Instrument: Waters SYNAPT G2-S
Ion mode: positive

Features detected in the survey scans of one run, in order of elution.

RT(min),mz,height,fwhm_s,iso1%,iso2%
0.63,130.087,4.0e3,15,-,-
0.71,158.964,6.0e4,17,-,-
0.71,280.092,3.6e3,20,-,-
0.77,203.053,1.9e5,24,-,-
0.77,118.087,2.5e4,20,-,-
0.77,144.102,2.3e4,20,7,-
0.85,158.118,5.5e3,13,-,-
0.99,236.998,3.8e3,20,7,-
1.04,201.956,1.9e4,20,8,-
1.04,215.016,1.3e4,20,5,-
1.04,128.987,3.6e3,16,-,-
1.10,307.083,1.5e4,15,29,-
1.10,130.051,8.4e3,20,6,-
1.10,355.073,6.3e3,15,12,-
1.10,308.089,6.3e3,20,-,-
1.10,136.077,4.7e3,15,-,-
1.10,484.116,4.7e3,15,23,15
1.10,298.570,4.0e3,15,-,-
1.10,123.045,3.5e3,15,-,-
1.18,330.073,6.2e3,28,16,5
1.32,156.981,4.9e3,16,-,-
1.38,175.977,3.8e3,16,-,-
1.38,217.988,3.4e3,16,-,-
1.65,136.062,2.3e4,13,-,-
1.65,268.104,1.7e4,13,-,-
1.65,160.076,1.6e4,16,10,-
1.78,152.071,6.3e3,16,-,-
1.92,120.081,2.1e5,15,-,-
1.92,188.071,1.3e5,15,11,-
1.92,146.060,6.1e4,15,9,-
1.92,261.131,3.2e4,12,-,-
1.92,118.065,2.5e4,15,13,-
1.92,144.081,2.2e4,15,9,-
1.92,166.086,1.6e4,20,-,-
1.92,170.060,8.9e3,15,-,-
1.92,143.073,4.5e3,15,-,-
1.92,159.092,3.9e3,15,-,-
1.92,142.066,3.6e3,15,-,-
1.92,132.081,3.4e3,15,-,-
1.98,217.105,4.2e4,12,-,-
1.98,189.043,8.1e3,12,-,-
2.18,225.110,6.1e3,22,-,-
2.18,407.188,4.0e3,17,-,-
2.26,349.183,2.9e5,20,-,-
2.46,526.546,9.0e3,12,-,-
2.46,215.125,7.7e3,17,-,-
2.79,209.079,2.4e4,13,-,-
3.06,241.105,3.1e4,28,-,-
3.40,499.190,3.6e3,16,-,-
3.45,241.105,5.4e4,12,-,-
3.45,239.089,5.4e3,15,-,-
3.53,273.167,5.7e3,16,12,-
3.59,229.141,3.6e3,25,15,-
3.81,113.964,8.1e3,310,-,-
4.19,190.933,6.5e3,290,-,-
4.19,185.115,4.7e3,16,-,-
4.27,549.182,9.3e3,12,27,62
4.33,179.064,3.9e4,16,-,-
4.39,255.120,3.3e4,20,10,-
4.39,215.128,8.0e3,16,-,-
4.47,171.102,3.8e3,15,-,-
4.47,140.069,3.5e3,20,-,-
4.66,268.910,5.5e3,101,20,-
4.74,139.988,3.7e3,257,-,-
4.80,313.161,6.4e3,15,-,-
4.93,137.988,7.3e3,286,-,-
5.21,233.115,2.0e4,12,13,-
5.40,755.367,1.3e4,16,49,-
5.40,755.117,8.9e3,13,130,-
5.54,195.912,7.4e3,287,-,-
5.59,233.079,4.1e3,12,-,-
5.93,846.546,2.2e4,25,-,-
5.93,714.718,4.0e3,13,-,-
6.01,714.877,3.9e3,22,-,-
6.21,842.842,7.9e3,34,-,-
6.21,798.230,7.2e3,16,-,-
6.27,805.520,2.2e4,12,-,-
6.27,841.434,2.2e4,16,-,-
6.27,841.375,2.2e4,17,-,-
6.27,847.645,1.2e4,34,-,-
6.27,849.830,8.7e3,21,-,-
6.27,714.372,8.2e3,21,-,-
6.27,762.191,7.8e3,21,-,-
6.27,849.228,7.5e3,47,-,-
6.27,849.103,6.9e3,30,134,-
6.27,789.357,6.6e3,21,-,-
6.27,849.651,6.4e3,55,-,-
6.27,798.832,6.3e3,29,-,-
6.27,799.813,5.1e3,46,-,-
6.36,842.990,7.3e3,14,-,-
6.36,842.818,6.1e3,51,-,-
6.36,849.429,4.8e3,46,-,-
6.36,829.534,4.6e3,47,-,-
6.42,797.008,1.7e4,12,-,-
6.42,759.249,1.0e4,12,-,-
6.42,759.206,1.0e4,12,-,-
6.42,759.151,9.8e3,12,-,-
6.42,798.299,6.0e3,34,-,-
6.42,847.219,5.6e3,39,-,-
6.42,824.639,5.4e3,34,-,-
6.42,840.063,5.4e3,30,-,-
6.42,843.719,5.4e3,51,-,-
6.42,799.412,5.1e3,47,-,-
6.42,827.432,4.9e3,51,-,-
6.42,813.213,4.3e3,38,-,-
6.42,798.140,4.0e3,25,-,-
6.42,842.751,3.8e3,30,-,-
6.50,846.153,4.0e4,30,-,-
6.50,846.432,1.0e4,34,-,-
6.50,844.328,6.1e3,30,-,-
6.50,826.326,5.5e3,30,91,-
6.65,847.949,4.2e4,18,55,-
6.65,848.074,2.9e4,13,72,-
6.65,848.017,2.4e4,13,133,-
6.65,823.007,2.3e4,21,-,-
6.65,822.981,1.8e4,26,-,-
6.65,848.492,1.7e4,21,-,-
6.65,823.045,1.6e4,21,-,-
6.65,847.604,1.5e4,16,115,-
6.65,822.898,1.4e4,21,-,-
6.65,799.506,1.3e4,21,49,-
6.65,847.403,1.3e4,18,-,-
6.65,848.318,1.2e4,26,81,-
6.65,824.166,1.2e4,30,-,-
6.65,849.692,1.2e4,34,-,-
6.65,847.331,1.1e4,26,163,-
6.65,848.781,1.1e4,42,-,-
6.65,827.696,1.0e4,25,-,-
6.65,777.312,1.0e4,25,-,-
6.65,801.420,1.0e4,25,-,-
6.65,800.154,9.3e3,25,-,-
6.65,828.749,8.4e3,30,-,-
6.65,849.067,8.3e3,39,-,-
6.65,824.192,7.7e3,21,-,-
6.65,823.533,7.6e3,30,-,-
6.65,846.854,6.9e3,42,-,-
6.65,840.854,6.7e3,30,-,-
6.65,800.098,6.5e3,30,-,-
6.65,844.232,6.3e3,30,-,-
6.65,800.522,6.1e3,21,-,-
6.65,846.406,6.1e3,33,-,-
6.65,846.818,6.1e3,42,-,-
6.65,843.374,6.0e3,21,-,-
6.65,845.562,5.6e3,33,-,-
6.65,847.251,5.5e3,26,100,-
6.71,823.071,2.3e4,26,-,-
6.71,848.039,2.2e4,18,-,-
6.71,848.168,2.1e4,21,-,-
6.71,848.741,1.5e4,42,92,-
6.71,823.213,1.4e4,47,-,-
6.71,847.801,1.3e4,13,65,-
6.71,848.382,1.2e4,25,127,-
6.71,848.699,1.1e4,39,-,-
6.71,823.847,9.7e3,26,-,-
6.71,799.670,9.6e3,21,-,-
6.71,799.753,8.1e3,30,-,-
6.71,800.268,7.7e3,30,-,-
6.71,777.288,7.1e3,30,-,-
6.71,803.053,7.0e3,38,-,-
6.71,823.674,6.6e3,30,-,-
6.71,848.423,5.8e3,33,-,-
6.71,846.367,5.6e3,26,-,-
6.71,847.383,5.4e3,35,117,-
6.71,849.735,4.3e3,35,-,-
6.77,827.636,1.1e4,39,-,-
6.77,843.757,9.8e3,38,-,-
6.77,827.737,6.8e3,21,-,-
6.77,847.177,6.3e3,21,-,-
6.77,847.085,4.6e3,35,118,-
6.77,800.446,4.4e3,21,-,-
6.77,838.926,3.5e3,38,-,-
7.14,261.110,2.1e4,12,-,-
7.35,440.266,5.0e3,22,-,-
7.41,288.289,1.7e5,12,-,-
7.41,462.266,1.2e4,21,35,-
7.41,538.279,5.0e3,17,-,-
7.41,480.276,4.8e3,17,-,-
7.49,535.323,9.0e3,38,-,-
7.49,557.337,7.6e3,29,60,-
7.49,579.853,4.5e3,26,-,-
7.49,115.964,3.6e3,127,-,-
7.63,608.372,9.1e3,12,-,-
7.63,630.385,9.0e3,12,-,-
7.75,616.175,6.3e3,34,49,-
7.75,229.142,4.1e3,43,-,-
7.83,513.311,6.6e3,17,-,-
7.89,630.385,9.1e3,12,59,-
7.89,447.271,8.4e3,38,-,-
7.89,608.873,7.2e3,17,-,-
7.89,425.260,6.5e3,21,-,-
7.97,542.333,2.1e4,17,54,-
7.97,564.345,1.8e4,26,54,-
7.97,586.359,1.3e4,22,63,-
7.97,506.300,7.1e3,29,-,-
7.97,725.445,6.8e3,21,-,-
7.97,520.643,4.6e3,29,-,-
8.04,637.391,2.8e4,16,67,-
8.04,476.294,2.6e4,26,49,-
8.04,520.319,2.4e4,21,54,-
8.04,659.405,2.2e4,17,67,-
